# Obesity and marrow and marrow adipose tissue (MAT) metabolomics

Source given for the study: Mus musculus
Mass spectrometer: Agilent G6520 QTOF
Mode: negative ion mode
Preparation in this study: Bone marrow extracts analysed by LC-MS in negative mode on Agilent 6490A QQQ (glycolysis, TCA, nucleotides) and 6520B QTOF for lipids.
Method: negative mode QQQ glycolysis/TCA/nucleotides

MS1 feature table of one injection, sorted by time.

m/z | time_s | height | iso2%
198.955 | 60 | 4.0e2 | -
261.058 | 61 | 6.5e2 | -
461.273 | 61 | 5.7e2 | -
119.029 | 61 | 4.6e2 | -
274.055 | 62 | 8.4e2 | -
515.280 | 62 | 4.3e2 | -
253.219 | 63 | 6.1e2 | -
248.046 | 64 | 6.0e2 | -
396.867 | 65 | 6.4e2 | -
174.955 | 65 | 5.7e2 | -
329.097 | 65 | 4.5e2 | -
230.987 | 65 | 3.9e2 | -
227.204 | 66 | 5.6e2 | -
241.218 | 67 | 3.6e2 | -
270.900 | 68 | 5.6e2 | -
489.277 | 68 | 5.0e2 | -
289.909 | 68 | 4.9e2 | -
269.248 | 68 | 3.8e2 | -
259.924 | 69 | 3.5e2 | -
130.992 | 70 | 4.8e2 | -
486.257 | 70 | 4.3e2 | -
111.000 | 70 | 3.7e2 | -
257.930 | 73 | 4.8e2 | -
621.320 | 74 | 7.2e2 | -
227.201 | 74 | 6.4e2 | -
341.034 | 74 | 3.7e2 | -
230.988 | 74 | 3.5e2 | -
168.989 | 76 | 7.4e2 | -
332.918 | 76 | 3.8e2 | -
272.885 | 77 | 6.9e2 | -
346.879 | 77 | 5.4e2 | -
289.912 | 77 | 4.7e2 | -
345.091 | 78 | 4.3e2 | -
365.889 | 78 | 4.2e2 | -
330.922 | 79 | 8.4e2 | -
325.182 | 79 | 4.4e2 | -
350.862 | 79 | 3.9e2 | -
311.169 | 80 | 6.7e2 | -
173.959 | 80 | 4.3e2 | -
380.978 | 81 | 3.8e2 | -
